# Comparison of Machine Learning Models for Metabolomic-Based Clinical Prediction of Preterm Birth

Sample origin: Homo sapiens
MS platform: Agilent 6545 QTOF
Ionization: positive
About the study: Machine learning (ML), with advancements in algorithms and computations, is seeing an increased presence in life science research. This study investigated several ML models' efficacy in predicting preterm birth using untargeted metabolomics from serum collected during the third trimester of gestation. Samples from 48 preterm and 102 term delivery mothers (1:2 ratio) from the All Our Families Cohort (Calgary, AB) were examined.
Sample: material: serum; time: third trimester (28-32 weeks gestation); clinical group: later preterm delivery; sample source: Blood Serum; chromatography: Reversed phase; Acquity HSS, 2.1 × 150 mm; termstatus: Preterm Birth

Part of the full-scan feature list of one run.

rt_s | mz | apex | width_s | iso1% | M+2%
74 | 146.092 | 9.1e2 | 4 | - | -
74 | 203.138 | 8.7e2 | 5 | - | -
74 | 204.159 | 8.3e2 | 5 | - | -
74 | 266.158 | 6.2e2 | 3 | - | -
74 | 230.063 | 6.2e2 | 3 | - | -
74 | 303.030 | 6.0e2 | 6 | - | -
74 | 285.179 | 5.3e2 | 3 | - | -
74 | 295.066 | 5.2e2 | 6 | - | -
74 | 178.086 | 4.3e2 | 2 | - | -
74 | 365.299 | 4.1e2 | 3 | - | -
74 | 311.195 | 2.7e3 | 4 | 18 | -
74 | 204.063 | 2.6e3 | 3 | - | -
74 | 186.112 | 2.5e3 | 4 | - | -
74 | 218.174 | 1.9e3 | 4 | - | -
74 | 218.102 | 1.9e3 | 3 | - | -
74 | 144.102 | 1.8e3 | 4 | - | -
74 | 160.107 | 1.8e3 | 5 | - | -
74 | 152.031 | 1.7e3 | 4 | - | -
74 | 215.139 | 1.5e3 | 3 | - | -
74 | 184.095 | 1.4e3 | 5 | - | -
74 | 298.181 | 1.4e3 | 3 | - | -
74 | 299.028 | 1.3e3 | 6 | - | -
74 | 128.070 | 1.3e3 | 4 | - | -
74 | 299.194 | 1.3e3 | 3 | - | -
74 | 388.229 | 1.2e3 | 3 | - | -
74 | 216.097 | 1.1e3 | 4 | - | -
74 | 187.108 | 1.1e3 | 3 | - | -
74 | 259.128 | 1.0e3 | 3 | - | -
74 | 328.222 | 1.0e3 | 4 | - | -
74 | 205.067 | 9.1e2 | 5 | - | -
74 | 267.057 | 9.1e2 | 3 | - | -
74 | 146.117 | 8.0e2 | 5 | - | -
74 | 110.059 | 7.8e2 | 5 | - | -
74 | 216.122 | 7.6e2 | 4 | - | -
74 | 234.097 | 7.4e2 | 4 | - | -
74 | 219.097 | 7.1e2 | 4 | - | -
74 | 234.169 | 6.8e2 | 4 | - | -
74 | 267.169 | 6.5e2 | 4 | - | -
74 | 103.054 | 6.5e2 | 3 | - | -
74 | 244.124 | 6.4e2 | 2 | - | -
74 | 293.170 | 6.2e2 | 2 | - | -
74 | 200.127 | 6.1e2 | 4 | - | -
74 | 348.164 | 6.1e2 | 2 | - | -
74 | 234.132 | 6.1e2 | 5 | - | -
74 | 394.072 | 6.0e2 | 4 | - | -
74 | 254.103 | 5.6e2 | 4 | - | -
74 | 269.086 | 5.5e2 | 4 | - | -
74 | 261.144 | 5.1e2 | 3 | - | -
74 | 176.128 | 5.1e2 | 5 | - | -
74 | 293.242 | 4.6e2 | 3 | - | -
74 | 303.119 | 4.3e2 | 3 | - | -
75 | 143.117 | 3.0e3 | 4 | - | -
75 | 102.091 | 2.6e3 | 4 | - | -
75 | 215.175 | 2.5e3 | 3 | - | -
75 | 175.108 | 2.5e3 | 4 | - | -
75 | 104.053 | 2.5e3 | 3 | - | -
75 | 186.149 | 2.5e3 | 4 | - | -
75 | 190.107 | 2.4e3 | 5 | 12 | -
75 | 344.132 | 2.1e3 | 3 | - | -
75 | 302.120 | 2.1e3 | 3 | - | -
75 | 153.040 | 2.0e3 | 3 | - | -
75 | 198.112 | 1.9e3 | 4 | - | -
75 | 318.118 | 1.8e3 | 2 | - | -
75 | 224.127 | 1.7e3 | 4 | - | -
75 | 287.650 | 1.7e3 | 3 | 31 | -
75 | 176.092 | 1.6e3 | 3 | - | -
75 | 172.132 | 1.5e3 | 4 | - | -
75 | 89.070 | 1.4e3 | 5 | - | -
75 | 191.019 | 1.2e3 | 3 | - | -
75 | 268.139 | 1.1e3 | 2 | - | -
75 | 318.078 | 1.1e3 | 4 | - | -
75 | 227.139 | 1.1e3 | 3 | - | -
75 | 246.206 | 1.0e3 | 4 | - | -
75 | 198.148 | 9.9e2 | 4 | - | -
75 | 113.034 | 9.2e2 | 5 | - | -
75 | 162.076 | 8.5e2 | 3 | - | -
75 | 307.185 | 8.3e2 | 3 | - | -
75 | 214.107 | 7.6e2 | 2 | - | -
75 | 149.080 | 7.4e2 | 6 | - | -
75 | 395.302 | 7.0e2 | 3 | - | -
75 | 152.107 | 6.8e2 | 4 | - | -
75 | 157.096 | 6.7e2 | 5 | - | -
75 | 574.292 | 6.7e2 | 3 | - | -
75 | 242.101 | 6.7e2 | 7 | - | -
75 | 115.075 | 6.6e2 | 4 | - | -
75 | 172.169 | 6.5e2 | 4 | - | -
75 | 201.123 | 6.4e2 | 3 | - | -
75 | 185.165 | 6.2e2 | 5 | - | -
75 | 190.052 | 6.2e2 | 3 | - | -
75 | 269.159 | 6.2e2 | 4 | - | -
75 | 326.122 | 6.1e2 | 3 | - | -
75 | 247.129 | 5.8e2 | 3 | - | -
75 | 172.096 | 5.7e2 | 4 | - | -
75 | 357.164 | 5.5e2 | 3 | - | -
75 | 230.112 | 5.4e2 | 3 | - | -
75 | 190.143 | 5.3e2 | 5 | - | -
75 | 297.179 | 5.3e2 | 4 | - | -
75 | 326.243 | 4.9e2 | 4 | - | -
75 | 142.086 | 4.8e2 | 2 | - | -
75 | 337.062 | 4.6e2 | 2 | - | -
75 | 227.103 | 4.6e2 | 4 | - | -
75 | 197.090 | 4.4e2 | 4 | - | -
75 | 155.082 | 4.1e2 | 3 | - | -
75 | 124.076 | 1.9e3 | 5 | - | -
75 | 138.091 | 1.9e3 | 4 | - | -
75 | 269.185 | 1.9e3 | 4 | 16 | -
75 | 124.086 | 1.5e3 | 4 | - | -
75 | 200.164 | 1.4e3 | 5 | - | -
75 | 166.085 | 1.4e3 | 4 | - | -
75 | 260.112 | 1.3e3 | 4 | - | -
75 | 125.071 | 1.2e3 | 4 | - | -
75 | 232.119 | 1.2e3 | 3 | - | -
75 | 204.123 | 9.3e2 | 4 | - | -
75 | 240.122 | 9.1e2 | 5 | - | -
75 | 226.107 | 9.0e2 | 4 | - | -
75 | 170.117 | 8.5e2 | 4 | - | -
75 | 217.158 | 8.3e2 | 7 | - | -
75 | 84.044 | 8.3e2 | 3 | - | -
75 | 100.075 | 8.3e2 | 6 | - | -
75 | 315.190 | 7.4e2 | 4 | - | -
75 | 225.159 | 6.5e2 | 4 | - | -
75 | 170.091 | 6.3e2 | 4 | - | -
75 | 248.112 | 6.2e2 | 4 | - | -
75 | 243.139 | 6.2e2 | 3 | - | -
75 | 139.075 | 6.2e2 | 4 | - | -
75 | 258.132 | 6.1e2 | 5 | - | -
75 | 110.070 | 6.0e2 | 4 | - | -
75 | 126.053 | 5.9e2 | 5 | - | -
75 | 116.106 | 5.5e2 | 5 | - | -
75 | 252.986 | 5.3e2 | 3 | - | -
75 | 245.150 | 5.2e2 | 3 | - | -
75 | 206.138 | 4.9e2 | 3 | - | -
75 | 179.118 | 4.8e2 | 4 | - | -
75 | 334.091 | 4.6e2 | 4 | - | -
75 | 290.085 | 4.6e2 | 3 | - | -
75 | 205.119 | 4.5e2 | 2 | - | -
75 | 232.189 | 4.4e2 | 3 | - | -
75 | 313.177 | 4.2e2 | 2 | - | -
75 | 132.065 | 4.2e2 | 3 | - | -
75 | 316.135 | 2.5e3 | 5 | 16 | -
75 | 241.154 | 2.4e3 | 6 | 17 | -
75 | 312.110 | 1.9e3 | 4 | - | -
75 | 214.068 | 1.9e3 | 8 | - | -
75 | 159.063 | 1.7e3 | 6 | - | -
75 | 217.067 | 1.6e3 | 8 | - | -
75 | 337.145 | 1.5e3 | 6 | - | -
75 | 196.096 | 1.3e3 | 3 | - | -
75 | 184.057 | 1.3e3 | 6 | - | -
75 | 237.000 | 1.1e3 | 6 | - | -
75 | 210.111 | 9.9e2 | 5 | - | -
75 | 289.149 | 9.3e2 | 8 | - | -
75 | 226.045 | 8.3e2 | 6 | - | -
75 | 124.508 | 7.0e2 | 6 | - | -
75 | 233.032 | 6.8e2 | 6 | - | -
75 | 227.175 | 5.6e2 | 4 | - | -
75 | 118.065 | 5.6e2 | 4 | - | -
75 | 233.982 | 5.6e2 | 5 | - | -
75 | 282.144 | 5.5e2 | 3 | - | -
75 | 232.153 | 5.0e2 | 3 | - | -
75 | 273.144 | 4.6e2 | 3 | - | -
76 | 140.040 | 1.6e3 | 6 | - | -
76 | 327.190 | 1.4e3 | 6 | 24 | -
76 | 233.099 | 1.2e3 | 7 | - | -
76 | 143.032 | 1.1e3 | 8 | - | -
76 | 228.122 | 6.4e2 | 5 | - | -
76 | 260.043 | 6.0e2 | 6 | - | -
76 | 242.138 | 5.8e2 | 3 | - | -
76 | 273.094 | 5.3e2 | 9 | - | -
76 | 56.049 | 5.1e2 | 4 | - | -
76 | 251.174 | 5.1e2 | 5 | - | -
76 | 411.182 | 4.6e2 | 6 | - | -
76 | 69.070 | 4.3e2 | 3 | - | -
76 | 205.029 | 4.3e2 | 5 | - | -
76 | 287.195 | 4.3e2 | 5 | - | -
76 | 278.645 | 4.2e2 | 4 | - | -
76 | 174.991 | 2.1e3 | 7 | - | -
76 | 320.156 | 1.9e3 | 6 | 20 | -
76 | 172.040 | 1.1e3 | 7 | - | -
76 | 365.140 | 7.8e2 | 5 | - | -
76 | 212.128 | 6.2e2 | 5 | - | -
76 | 226.068 | 5.8e2 | 9 | - | -
76 | 130.526 | 5.8e2 | 7 | - | -
76 | 323.028 | 4.4e2 | 5 | - | -
76 | 282.118 | 4.1e2 | 6 | - | -
76 | 217.102 | 1.2e3 | 8 | - | -
76 | 219.084 | 9.5e2 | 8 | - | -
76 | 98.059 | 8.3e2 | 9 | - | -
76 | 240.999 | 6.7e2 | 5 | - | -
76 | 174.015 | 5.4e2 | 7 | - | -
76 | 211.068 | 4.6e2 | 10 | - | -
76 | 145.021 | 4.5e2 | 4 | - | -
76 | 149.011 | 4.1e2 | 5 | - | -
77 | 209.089 | 6.7e2 | 8 | - | -
77 | 162.018 | 5.8e2 | 8 | - | -
77 | 103.994 | 5.0e2 | 6 | - | -
77 | 150.018 | 1.9e3 | 7 | - | -
77 | 240.084 | 1.2e3 | 9 | - | -
77 | 119.036 | 5.2e2 | 6 | - | -
77 | 207.044 | 4.8e2 | 8 | - | -
77 | 170.012 | 1.4e3 | 7 | - | -
77 | 110.975 | 7.1e2 | 8 | - | -
77 | 85.510 | 5.0e2 | 6 | - | -
77 | 185.984 | 4.9e2 | 7 | - | -
78 | 228.084 | 1.1e3 | 8 | - | -
78 | 333.045 | 7.9e2 | 5 | - | -
78 | 111.020 | 6.6e2 | 8 | - | -
78 | 215.052 | 2.5e3 | 6 | - | -
78 | 215.089 | 1.1e3 | 6 | - | -
78 | 176.029 | 8.9e2 | 15 | - | -
78 | 235.998 | 5.8e2 | 10 | - | -
78 | 275.109 | 5.5e2 | 6 | - | -
78 | 154.047 | 2.9e3 | 15 | - | -
78 | 85.498 | 5.4e2 | 31 | - | -
78 | 199.058 | 1.8e3 | 9 | - | -
79 | 246.102 | 2.0e3 | 7 | 20 | -
79 | 188.000 | 1.1e3 | 10 | - | -
79 | 107.523 | 4.4e2 | 4 | - | -
79 | 243.083 | 7.1e2 | 10 | - | -
79 | 357.007 | 6.2e2 | 4 | - | -
79 | 234.999 | 5.8e2 | 5 | - | -
79 | 263.043 | 5.7e2 | 4 | - | -
79 | 193.974 | 5.6e2 | 8 | - | -
79 | 131.002 | 2.2e3 | 38 | - | -
79 | 117.054 | 1.5e3 | 5 | - | -
79 | 219.017 | 1.3e3 | 8 | - | -
79 | 311.065 | 5.9e2 | 6 | - | -
79 | 379.051 | 4.6e2 | 4 | - | -
80 | 244.994 | 1.9e3 | 14 | - | -
80 | 229.067 | 1.7e3 | 11 | - | -
80 | 225.123 | 6.7e2 | 12 | - | -
80 | 133.535 | 4.7e2 | 5 | - | -
80 | 210.074 | 4.6e2 | 8 | - | -
80 | 337.041 | 1.0e3 | 13 | - | -
80 | 259.025 | 6.3e2 | 13 | - | -
81 | 114.025 | 4.6e2 | 22 | - | -
81 | 90.091 | 4.4e2 | 28 | - | -
81 | 118.123 | 6.1e2 | 27 | - | -
81 | 131.929 | 4.1e2 | 29 | - | -
82 | 250.104 | 6.4e2 | 6 | - | -
83 | 262.096 | 9.6e2 | 14 | - | -
83 | 154.084 | 1.2e3 | 12 | - | -
83 | 269.054 | 2.2e3 | 26 | - | -
84 | 176.065 | 1.9e3 | 9 | - | -
84 | 216.054 | 5.3e2 | 12 | - | -
84 | 354.142 | 5.3e2 | 8 | - | -
85 | 249.027 | 6.9e2 | 6 | - | -
87 | 232.026 | 5.0e2 | 9 | - | -
87 | 238.013 | 4.5e2 | 22 | - | -
88 | 104.040 | 4.7e2 | 20 | - | -
88 | 81.010 | 4.4e2 | 28 | - | -
89 | 191.022 | 9.8e2 | 6 | - | -
89 | 98.984 | 4.1e2 | 11 | - | -
89 | 189.007 | 9.5e2 | 7 | - | -
89 | 286.043 | 9.0e2 | 34 | - | -
90 | 163.048 | 7.8e2 | 6 | - | -
90 | 251.020 | 6.1e2 | 6 | - | -
90 | 289.089 | 2.5e3 | 13 | 13 | -
90 | 327.095 | 1.2e3 | 6 | - | -
90 | 213.109 | 5.4e2 | 16 | - | -
90 | 235.048 | 1.8e3 | 6 | - | -
90 | 206.995 | 4.2e2 | 6 | - | -
91 | 72.937 | 1.6e3 | 75 | - | -
91 | 152.032 | 4.7e2 | 7 | - | -
91 | 108.531 | 4.7e2 | 5 | - | -
92 | 209.059 | 6.9e2 | 27 | - | -
92 | 203.089 | 1.9e3 | 10 | - | -
92 | 86.060 | 1.0e3 | 5 | - | -
92 | 109.076 | 9.3e2 | 4 | - | -
92 | 170.012 | 4.3e2 | 6 | - | -
93 | 128.071 | 1.7e3 | 5 | - | -
93 | 138.052 | 2.7e3 | 5 | - | -
93 | 94.504 | 1.0e3 | 36 | - | -
93 | 88.932 | 9.6e2 | 64 | - | -
94 | 98.060 | 6.9e2 | 6 | - | -
94 | 191.972 | 6.6e2 | 28 | - | -
94 | 97.969 | 8.6e2 | 71 | - | -
95 | 86.518 | 2.8e3 | 63 | - | -
95 | 66.004 | 2.1e3 | 47 | - | -
95 | 87.924 | 4.3e2 | 21 | - | -
95 | 153.065 | 2.2e3 | 10 | - | -
96 | 186.056 | 5.1e2 | 6 | - | -
96 | 137.019 | 8.4e2 | 45 | - | -
96 | 276.143 | 6.1e2 | 9 | - | -
96 | 181.026 | 5.2e2 | 4 | - | -
97 | 294.154 | 1.4e3 | 9 | - | -
97 | 198.989 | 6.3e2 | 42 | - | -
97 | 204.011 | 1.2e3 | 5 | - | -
97 | 241.067 | 4.5e2 | 13 | - | -
98 | 193.997 | 2.2e3 | 53 | - | -
98 | 204.123 | 9.8e2 | 6 | - | -
98 | 149.019 | 3.0e3 | 4 | - | -
98 | 118.028 | 5.1e2 | 4 | - | -
99 | 251.021 | 5.7e2 | 5 | - | -
99 | 150.052 | 1.8e3 | 12 | - | -
99 | 237.035 | 1.0e3 | 5 | - | -
100 | 217.154 | 8.5e2 | 18 | - | -
100 | 323.063 | 7.1e2 | 5 | - | -
100 | 175.060 | 1.8e3 | 6 | - | -
100 | 116.013 | 7.2e2 | 4 | - | -
101 | 146.118 | 7.8e2 | 5 | - | -
101 | 162.036 | 1.3e3 | 7 | - | -
101 | 198.148 | 1.2e3 | 6 | - | -
101 | 98.026 | 4.7e2 | 3 | - | -
101 | 88.075 | 7.9e2 | 4 | - | -
101 | 165.063 | 6.4e2 | 5 | - | -
101 | 163.018 | 4.6e2 | 53 | - | -
102 | 203.139 | 2.9e3 | 7 | - | -
102 | 284.111 | 4.8e2 | 15 | - | -
102 | 166.048 | 4.2e2 | 5 | - | -
103 | 91.505 | 4.8e2 | 58 | - | -
103 | 90.976 | 4.4e2 | 19 | - | -
104 | 179.079 | 7.5e2 | 8 | - | -
104 | 102.001 | 5.4e2 | 4 | - | -
104 | 188.128 | 4.3e2 | 9 | - | -
105 | 133.052 | 8.9e2 | 3 | - | -
105 | 190.108 | 5.2e2 | 7 | - | -
105 | 132.044 | 5.0e2 | 5 | - | -
105 | 219.053 | 4.7e2 | 5 | - | -
105 | 252.038 | 4.2e2 | 5 | - | -
105 | 88.510 | 4.7e2 | 65 | - | -
105 | 141.049 | 4.5e2 | 5 | - | -
106 | 275.109 | 6.8e2 | 12 | - | -
106 | 69.033 | 4.6e2 | 4 | - | -
106 | 261.094 | 4.4e2 | 10 | - | -
106 | 124.991 | 1.9e3 | 5 | - | -
106 | 95.026 | 1.7e3 | 6 | - | -
106 | 115.075 | 6.1e2 | 6 | - | -
106 | 303.035 | 4.9e2 | 6 | - | -
106 | 361.076 | 4.4e2 | 3 | - | -
106 | 166.018 | 4.3e2 | 5 | - | -
106 | 293.089 | 6.5e2 | 3 | - | -
106 | 327.095 | 6.0e2 | 4 | - | -
106 | 190.046 | 4.5e2 | 6 | - | -
107 | 151.096 | 1.3e3 | 6 | - | -
107 | 97.991 | 6.0e2 | 4 | - | -
107 | 184.028 | 4.7e2 | 5 | - | -
107 | 293.146 | 1.2e3 | 5 | - | -
107 | 109.023 | 5.7e2 | 4 | - | -
107 | 217.038 | 4.4e2 | 4 | - | -
108 | 201.073 | 1.3e3 | 6 | - | -
108 | 153.066 | 1.2e3 | 5 | - | -
108 | 169.058 | 1.0e3 | 6 | - | -
109 | 269.185 | 1.1e3 | 9 | - | -
109 | 255.083 | 8.1e2 | 5 | - | -
110 | 167.013 | 4.3e2 | 26 | - | -
110 | 223.105 | 1.5e3 | 7 | - | -
110 | 182.985 | 1.4e3 | 92 | - | -
110 | 122.964 | 9.4e2 | 163 | - | -
111 | 187.058 | 1.3e3 | 6 | - | -
111 | 259.078 | 9.2e2 | 6 | - | -
111 | 125.069 | 8.8e2 | 5 | - | -
111 | 147.052 | 5.9e2 | 7 | - | -
111 | 103.086 | 6.4e2 | 5 | - | -
112 | 196.094 | 1.5e3 | 6 | - | -
112 | 220.099 | 4.4e2 | 5 | - | -
112 | 235.035 | 2.6e3 | 5 | - | -
112 | 90.008 | 7.1e2 | 64 | - | -
112 | 157.047 | 1.1e3 | 5 | - | -
113 | 152.068 | 1.0e3 | 8 | - | -
113 | 184.028 | 4.4e2 | 4 | - | -
113 | 210.074 | 1.2e3 | 7 | - | -
113 | 228.574 | 6.6e2 | 9 | - | -
113 | 273.094 | 7.8e2 | 10 | - | -
114 | 231.084 | 3.1e3 | 6 | - | -
114 | 116.017 | 7.9e2 | 5 | - | -
114 | 149.037 | 4.2e2 | 3 | - | -
115 | 171.020 | 2.3e3 | 5 | - | -
115 | 138.052 | 4.9e2 | 4 | - | -
116 | 159.077 | 4.7e2 | 5 | - | -
116 | 181.058 | 1.2e3 | 4 | - | -
116 | 69.994 | 4.5e2 | 64 | - | -
116 | 234.133 | 1.4e3 | 15 | - | -
116 | 217.038 | 6.1e2 | 5 | - | -
116 | 261.059 | 5.1e2 | 6 | - | -
117 | 166.039 | 6.0e2 | 4 | - | -
117 | 147.002 | 2.8e3 | 5 | - | -
117 | 239.077 | 1.1e3 | 6 | 27 | -
117 | 182.079 | 1.0e3 | 6 | - | -
117 | 124.991 | 1.0e3 | 5 | - | -
117 | 168.034 | 7.2e2 | 6 | - | -
117 | 321.141 | 4.4e2 | 8 | - | -
117 | 247.072 | 3.0e3 | 6 | - | -
117 | 139.034 | 2.2e3 | 6 | - | -
117 | 113.523 | 2.1e3 | 5 | - | -
117 | 231.017 | 1.0e3 | 5 | - | -
117 | 181.133 | 4.5e2 | 7 | - | -
117 | 185.012 | 4.3e2 | 4 | - | -
118 | 277.059 | 8.1e2 | 5 | - | -
118 | 189.013 | 2.6e3 | 6 | - | -
118 | 204.123 | 2.2e3 | 5 | - | -
118 | 93.010 | 6.6e2 | 6 | - | -
118 | 90.091 | 6.5e2 | 12 | - | -
118 | 100.076 | 8.4e2 | 11 | - | -
118 | 139.007 | 4.3e2 | 6 | - | -
119 | 253.118 | 5.7e2 | 5 | - | -
120 | 183.063 | 9.9e2 | 6 | - | -
120 | 195.063 | 4.5e2 | 4 | - | -
121 | 262.128 | 8.4e2 | 10 | - | -
122 | 289.125 | 5.1e2 | 15 | - | -
122 | 83.086 | 1.0e3 | 5 | - | -
